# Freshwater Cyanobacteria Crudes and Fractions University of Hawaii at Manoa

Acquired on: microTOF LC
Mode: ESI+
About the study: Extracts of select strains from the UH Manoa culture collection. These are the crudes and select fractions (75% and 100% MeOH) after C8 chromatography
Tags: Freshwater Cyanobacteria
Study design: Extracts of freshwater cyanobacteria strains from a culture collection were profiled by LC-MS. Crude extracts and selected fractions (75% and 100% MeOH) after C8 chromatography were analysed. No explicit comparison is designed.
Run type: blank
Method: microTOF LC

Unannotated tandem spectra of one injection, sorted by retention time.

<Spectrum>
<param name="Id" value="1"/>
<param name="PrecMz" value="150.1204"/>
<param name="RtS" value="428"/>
<productMz>135.0976 150.1210 134.0880 120.0781 136.1033</productMz>
<height>100 51 31 10 9</height>
</Spectrum>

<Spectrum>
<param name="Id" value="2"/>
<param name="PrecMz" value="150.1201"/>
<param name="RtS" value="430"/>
<productMz>135.0976 150.1220 134.0871 120.0757 136.1002 132.0714 107.0838</productMz>
<height>100 79 66 20 8 6 5</height>
</Spectrum>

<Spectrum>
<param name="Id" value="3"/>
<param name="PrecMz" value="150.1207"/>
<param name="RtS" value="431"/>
<productMz>135.0984 134.0890 150.1198 136.0997 121.0797 120.0724 122.0895</productMz>
<height>100 72 46 12 10 9 7</height>
</Spectrum>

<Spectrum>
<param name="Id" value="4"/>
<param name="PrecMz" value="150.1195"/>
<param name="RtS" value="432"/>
<productMz>135.0966 150.1200 134.0892 120.0735 136.1036 91.0459 121.0805 93.0640</productMz>
<height>100 70 60 27 9 9 5 4</height>
</Spectrum>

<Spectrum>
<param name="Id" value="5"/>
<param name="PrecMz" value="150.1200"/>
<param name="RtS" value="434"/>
<productMz>135.0976 150.1212 134.0898 120.0752 136.1027 106.0617</productMz>
<height>100 52 41 20 7 4</height>
</Spectrum>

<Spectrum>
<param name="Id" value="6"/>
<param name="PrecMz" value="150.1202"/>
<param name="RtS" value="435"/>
<productMz>135.0975 150.1208 134.0897 120.0728 132.0694 136.1062 119.0702 89.0379</productMz>
<height>100 93 93 26 7 6 6 4</height>
</Spectrum>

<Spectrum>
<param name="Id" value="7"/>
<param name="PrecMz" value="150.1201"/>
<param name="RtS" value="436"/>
<productMz>135.0975 150.1202 134.0899 120.0762 136.0983 121.0815</productMz>
<height>100 90 49 19 9 8</height>
</Spectrum>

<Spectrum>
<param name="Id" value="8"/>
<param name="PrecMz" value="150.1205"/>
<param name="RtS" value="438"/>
<productMz>135.0977 150.1198 134.0917 120.0748 136.1015 106.0638 122.0870 119.0606</productMz>
<height>100 57 50 23 8 5 5 5</height>
</Spectrum>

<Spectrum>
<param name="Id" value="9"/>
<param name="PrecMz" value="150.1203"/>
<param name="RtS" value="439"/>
<productMz>135.0969 150.1192 134.0901 120.0753 136.1031 108.0743 106.0598</productMz>
<height>100 57 49 25 18 6 4</height>
</Spectrum>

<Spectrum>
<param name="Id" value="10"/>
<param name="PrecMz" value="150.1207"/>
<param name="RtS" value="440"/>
<productMz>135.0981 150.1207 134.0898 136.0975 120.0738 106.0573 91.1007 121.0845 138.0811</productMz>
<height>100 86 71 18 18 8 6 5 4</height>
</Spectrum>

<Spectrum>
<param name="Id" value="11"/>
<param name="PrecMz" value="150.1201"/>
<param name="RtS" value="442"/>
<productMz>135.0981 150.1197 134.0904 120.0755 107.0657 136.1001</productMz>
<height>100 55 30 18 9 7</height>
</Spectrum>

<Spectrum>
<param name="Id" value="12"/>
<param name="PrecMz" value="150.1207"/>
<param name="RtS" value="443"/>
<productMz>135.0978 150.1204 134.0901 120.0733 136.1047 121.0743</productMz>
<height>100 54 38 11 9 5</height>
</Spectrum>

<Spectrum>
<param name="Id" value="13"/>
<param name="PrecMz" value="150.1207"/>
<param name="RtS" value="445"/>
<productMz>135.0976 150.1205 134.0903 136.1021 120.0731 121.0842</productMz>
<height>100 65 40 20 8 4</height>
</Spectrum>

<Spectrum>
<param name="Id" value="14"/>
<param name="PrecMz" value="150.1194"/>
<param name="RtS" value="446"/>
<productMz>135.0976 150.1198 134.0905 120.0734 136.1008 121.0781</productMz>
<height>100 62 54 20 12 4</height>
</Spectrum>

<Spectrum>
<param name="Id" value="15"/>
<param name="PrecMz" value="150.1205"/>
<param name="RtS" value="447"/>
<productMz>135.0980 150.1207 134.0899 120.0747 136.0998 107.0681</productMz>
<height>100 62 34 32 10 5</height>
</Spectrum>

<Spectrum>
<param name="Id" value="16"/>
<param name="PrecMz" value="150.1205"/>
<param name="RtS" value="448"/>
<productMz>135.0979 150.1205 134.0896 136.1012 120.0752</productMz>
<height>100 52 30 9 8</height>
</Spectrum>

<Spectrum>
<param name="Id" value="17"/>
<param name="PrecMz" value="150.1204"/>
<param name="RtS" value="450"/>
<productMz>135.0981 134.0893 150.1191 120.0741 136.0998 106.0572</productMz>
<height>100 62 60 33 14 6</height>
</Spectrum>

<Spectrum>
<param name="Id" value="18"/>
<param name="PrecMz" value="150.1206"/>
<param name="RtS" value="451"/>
<productMz>135.0972 150.1216 134.0907 136.0984 120.0755 107.0640</productMz>
<height>100 53 35 21 16 5</height>
</Spectrum>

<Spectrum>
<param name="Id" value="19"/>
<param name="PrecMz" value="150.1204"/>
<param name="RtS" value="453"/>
<productMz>135.0972 150.1204 134.0893 136.0966 120.0758</productMz>
<height>100 86 66 17 15</height>
</Spectrum>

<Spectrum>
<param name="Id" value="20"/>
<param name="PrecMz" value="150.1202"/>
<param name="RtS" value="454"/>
<productMz>135.0976 150.1196 134.0907 120.0736 136.0987 106.0587 103.0526 122.0870</productMz>
<height>100 72 70 31 14 10 6 5</height>
</Spectrum>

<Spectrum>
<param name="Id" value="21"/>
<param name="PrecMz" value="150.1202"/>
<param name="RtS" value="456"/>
<productMz>135.0966 150.1203 134.0895 136.1015 120.0752 105.0530 122.0940 121.0788 145.1427</productMz>
<height>100 77 62 27 27 5 5 4 4</height>
</Spectrum>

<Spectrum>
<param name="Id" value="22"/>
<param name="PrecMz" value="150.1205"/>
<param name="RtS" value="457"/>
<productMz>135.0968 150.1206 134.0884 120.0757 136.1007</productMz>
<height>100 62 42 26 11</height>
</Spectrum>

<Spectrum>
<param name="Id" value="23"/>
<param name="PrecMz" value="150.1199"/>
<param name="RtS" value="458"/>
<productMz>135.0970 150.1200 134.0889 120.0740 136.0999 91.0520</productMz>
<height>100 69 51 15 7 4</height>
</Spectrum>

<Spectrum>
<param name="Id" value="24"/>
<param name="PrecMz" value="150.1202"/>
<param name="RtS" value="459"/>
<productMz>135.0969 150.1199 134.0893 120.0762 121.0810 136.0993</productMz>
<height>100 68 44 14 8 8</height>
</Spectrum>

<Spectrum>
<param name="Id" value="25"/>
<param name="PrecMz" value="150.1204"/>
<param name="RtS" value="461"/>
<productMz>135.0975 150.1209 134.0894 120.0747 136.1000</productMz>
<height>100 64 59 25 13</height>
</Spectrum>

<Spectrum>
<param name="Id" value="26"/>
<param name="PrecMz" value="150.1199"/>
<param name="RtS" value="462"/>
<productMz>135.0973 150.1203 134.0909 120.0741 136.0995 121.0783</productMz>
<height>100 78 52 23 14 5</height>
</Spectrum>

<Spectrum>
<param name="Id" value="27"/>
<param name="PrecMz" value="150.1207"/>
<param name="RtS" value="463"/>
<productMz>135.0983 134.0882 150.1192 120.0729 136.0990 121.0790</productMz>
<height>100 83 53 28 10 5</height>
</Spectrum>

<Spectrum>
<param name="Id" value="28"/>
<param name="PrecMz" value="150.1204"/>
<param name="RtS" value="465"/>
<productMz>135.0980 150.1179 134.0898 136.0996 120.0718 121.0794</productMz>
<height>100 61 51 18 16 5</height>
</Spectrum>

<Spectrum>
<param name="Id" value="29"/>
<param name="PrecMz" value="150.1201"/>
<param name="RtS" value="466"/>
<productMz>135.0961 150.1208 134.0889 120.0791 136.1013 121.0788</productMz>
<height>100 66 39 8 6 5</height>
</Spectrum>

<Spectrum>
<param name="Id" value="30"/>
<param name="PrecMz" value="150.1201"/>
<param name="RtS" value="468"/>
<productMz>135.0972 134.0884 150.1217 120.0755 136.1015 121.0819 107.0653 118.0569</productMz>
<height>100 46 34 20 15 9 7 7</height>
</Spectrum>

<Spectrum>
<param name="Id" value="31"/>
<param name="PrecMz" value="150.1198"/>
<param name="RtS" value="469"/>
<productMz>135.0975 134.0890 150.1194 120.0743 136.0993 122.0889 118.0569</productMz>
<height>100 76 58 24 16 5 4</height>
</Spectrum>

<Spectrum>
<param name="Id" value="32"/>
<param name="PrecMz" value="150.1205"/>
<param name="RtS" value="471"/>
<productMz>135.0980 134.0899 150.1199 120.0752 136.1001 107.0693 121.0796</productMz>
<height>100 53 49 22 10 6 6</height>
</Spectrum>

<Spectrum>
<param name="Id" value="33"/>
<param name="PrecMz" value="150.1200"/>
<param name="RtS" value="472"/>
<productMz>135.0975 134.0892 150.1222 136.1024 121.0828 120.0747 108.0728 148.1066</productMz>
<height>100 85 59 17 12 6 5 4</height>
</Spectrum>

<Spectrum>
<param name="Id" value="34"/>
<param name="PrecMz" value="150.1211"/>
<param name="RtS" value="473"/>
<productMz>135.0982 150.1204 134.0899 120.0748 136.0996 119.0670 121.0816</productMz>
<height>100 67 38 28 11 4 4</height>
</Spectrum>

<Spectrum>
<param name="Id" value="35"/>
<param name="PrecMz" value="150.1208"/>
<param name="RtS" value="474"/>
<productMz>135.0987 134.0893 150.1200 120.0751 136.1007 118.0707</productMz>
<height>100 65 57 21 12 4</height>
</Spectrum>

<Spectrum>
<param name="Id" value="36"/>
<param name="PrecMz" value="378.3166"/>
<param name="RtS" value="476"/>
<productMz>378.3217 316.2903 256.9408 162.9441 278.8662 288.1718 307.9343 227.1038 299.1718 300.8611 376.1073 376.2556</productMz>
<height>100 17 14 13 11 9 9 8 4 3 3 3</height>
</Spectrum>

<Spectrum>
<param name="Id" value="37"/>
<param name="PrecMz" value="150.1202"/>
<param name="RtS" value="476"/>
<productMz>135.0976 134.0900 150.1204 120.0762 136.1009 121.0819 119.0702 107.0734</productMz>
<height>100 70 66 27 12 7 7 4</height>
</Spectrum>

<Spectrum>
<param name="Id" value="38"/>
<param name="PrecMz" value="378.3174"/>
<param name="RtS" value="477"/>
<productMz>378.3180 186.9856 169.0127 129.9791 173.9963 250.9764 304.2429 340.3457 376.3051 212.9879 228.9616 292.9855 252.8887 310.8271 326.6564 124.0102</productMz>
<height>100 29 16 13 13 13 12 11 11 10 10 10 8 6 6 5</height>
</Spectrum>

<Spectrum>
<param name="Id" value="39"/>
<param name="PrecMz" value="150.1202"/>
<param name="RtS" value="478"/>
<productMz>135.0982 150.1197 134.0892 136.0985 120.0722 106.0620 121.0847</productMz>
<height>100 49 38 14 8 6 5</height>
</Spectrum>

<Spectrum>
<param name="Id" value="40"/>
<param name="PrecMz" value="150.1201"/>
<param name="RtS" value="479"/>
<productMz>135.0984 150.1205 134.0891 120.0746 136.0997 121.0811</productMz>
<height>100 46 42 18 5 5</height>
</Spectrum>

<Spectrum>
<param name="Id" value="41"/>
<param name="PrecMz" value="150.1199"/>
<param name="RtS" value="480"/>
<productMz>135.0976 150.1231 134.0904 120.0760 136.1005 121.0761 94.0629</productMz>
<height>100 59 52 20 17 9 5</height>
</Spectrum>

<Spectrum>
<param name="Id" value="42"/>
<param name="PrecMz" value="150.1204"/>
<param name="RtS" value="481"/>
<productMz>135.0974 150.1199 134.0886 120.0758 136.0999</productMz>
<height>100 64 61 25 13</height>
</Spectrum>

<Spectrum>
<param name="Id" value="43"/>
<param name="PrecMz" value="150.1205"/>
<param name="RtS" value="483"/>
<productMz>135.0972 134.0891 150.1204 136.1009 120.0768 121.0819</productMz>
<height>100 50 48 13 9 5</height>
</Spectrum>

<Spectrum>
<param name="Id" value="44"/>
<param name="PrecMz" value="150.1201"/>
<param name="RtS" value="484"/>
<productMz>135.0981 150.1201 134.0902 120.0754 136.1003 91.0520</productMz>
<height>100 59 34 12 7 4</height>
</Spectrum>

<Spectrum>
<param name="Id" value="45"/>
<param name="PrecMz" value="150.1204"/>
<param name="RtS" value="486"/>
<productMz>135.0975 150.1204 134.0900 120.0751 136.1004 121.0807 118.0638 106.0572</productMz>
<height>100 90 55 20 15 9 5 4</height>
</Spectrum>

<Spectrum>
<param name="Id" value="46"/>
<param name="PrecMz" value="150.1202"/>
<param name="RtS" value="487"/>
<productMz>135.0976 134.0903 150.1195 120.0740 136.1040 121.0836 133.0787 107.0706 134.9753</productMz>
<height>100 84 68 26 14 11 5 4 4</height>
</Spectrum>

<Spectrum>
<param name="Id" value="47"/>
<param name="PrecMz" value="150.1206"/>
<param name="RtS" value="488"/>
<productMz>135.0983 150.1193 134.0902 120.0741 121.0819 136.1005</productMz>
<height>100 52 40 20 10 10</height>
</Spectrum>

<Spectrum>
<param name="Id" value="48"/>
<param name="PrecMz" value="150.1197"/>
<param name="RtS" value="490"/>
<productMz>135.0977 134.0898 150.1212 120.0758 136.1013 93.0640</productMz>
<height>100 72 53 15 10 4</height>
</Spectrum>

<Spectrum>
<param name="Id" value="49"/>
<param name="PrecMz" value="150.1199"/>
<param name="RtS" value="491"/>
<productMz>135.0969 150.1201 134.0892 136.0987 120.0744 148.1051 107.0706</productMz>
<height>100 77 74 15 15 5 4</height>
</Spectrum>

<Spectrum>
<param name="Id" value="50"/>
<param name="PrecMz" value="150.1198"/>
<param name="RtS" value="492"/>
<productMz>135.0962 150.1211 134.0912 120.0739 136.1025</productMz>
<height>100 87 52 22 5</height>
</Spectrum>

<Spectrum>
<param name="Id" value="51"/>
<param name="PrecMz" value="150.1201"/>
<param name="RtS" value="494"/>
<productMz>135.0981 134.0892 150.1198 120.0732 121.0818</productMz>
<height>100 66 58 22 6</height>
</Spectrum>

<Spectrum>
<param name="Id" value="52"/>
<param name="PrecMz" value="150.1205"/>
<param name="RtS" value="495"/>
<productMz>135.0972 150.1204 134.0896 120.0748 136.0993 121.0798 91.0520</productMz>
<height>100 89 63 33 14 5 4</height>
</Spectrum>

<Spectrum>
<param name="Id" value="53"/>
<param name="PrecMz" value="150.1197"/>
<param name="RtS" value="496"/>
<productMz>135.0980 150.1196 134.0909 120.0721 136.0993 148.0988 121.0819</productMz>
<height>100 74 41 22 12 6 5</height>
</Spectrum>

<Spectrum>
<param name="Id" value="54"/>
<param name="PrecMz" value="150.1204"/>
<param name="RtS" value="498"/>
<productMz>135.0972 150.1205 134.0903 120.0751 136.1042</productMz>
<height>100 57 52 15 9</height>
</Spectrum>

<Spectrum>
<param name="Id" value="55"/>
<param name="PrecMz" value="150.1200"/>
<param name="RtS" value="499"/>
<productMz>135.0981 150.1204 134.0905 120.0757 136.1039 121.0832 106.0618 91.0544</productMz>
<height>100 69 51 22 8 7 5 4</height>
</Spectrum>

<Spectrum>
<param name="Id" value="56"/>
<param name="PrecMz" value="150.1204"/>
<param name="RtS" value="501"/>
<productMz>135.0979 150.1213 134.0900 120.0751 136.0998 106.0572 122.0888 121.0800</productMz>
<height>100 71 69 26 11 8 5 5</height>
</Spectrum>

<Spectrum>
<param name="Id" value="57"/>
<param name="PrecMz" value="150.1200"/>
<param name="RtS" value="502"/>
<productMz>135.0975 150.1177 134.0902 120.0747 136.1004 121.0787 148.1066 122.0932 107.0703 93.0651</productMz>
<height>100 63 37 26 9 6 6 5 4 4</height>
</Spectrum>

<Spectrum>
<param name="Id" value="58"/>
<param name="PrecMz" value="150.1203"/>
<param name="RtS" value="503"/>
<productMz>135.0979 150.1209 134.0908 120.0737 136.1043 121.0827</productMz>
<height>100 66 52 17 7 5</height>
</Spectrum>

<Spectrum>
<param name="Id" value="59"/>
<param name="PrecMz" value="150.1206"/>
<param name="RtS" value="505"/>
<productMz>135.0969 134.0891 150.1195 120.0744 136.0987 121.0818</productMz>
<height>100 72 52 20 10 4</height>
</Spectrum>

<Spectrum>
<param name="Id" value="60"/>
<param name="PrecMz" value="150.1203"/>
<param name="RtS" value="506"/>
<productMz>135.0974 150.1199 134.0901 120.0744 136.0991 107.0706 121.0845 118.0661 119.0633</productMz>
<height>100 71 53 20 11 8 6 5 4</height>
</Spectrum>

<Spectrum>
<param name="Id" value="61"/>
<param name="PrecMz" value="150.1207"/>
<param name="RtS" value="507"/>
<productMz>135.0979 150.1187 134.0914 120.0768 136.0992</productMz>
<height>100 46 45 20 11</height>
</Spectrum>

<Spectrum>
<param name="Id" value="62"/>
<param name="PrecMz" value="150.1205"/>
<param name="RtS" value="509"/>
<productMz>135.0976 150.1213 134.0887 120.0738 136.0967</productMz>
<height>100 76 51 21 10</height>
</Spectrum>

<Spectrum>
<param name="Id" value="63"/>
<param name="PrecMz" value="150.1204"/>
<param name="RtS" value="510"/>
<productMz>135.0980 150.1206 134.0907 136.0996 120.0752</productMz>
<height>100 62 48 18 17</height>
</Spectrum>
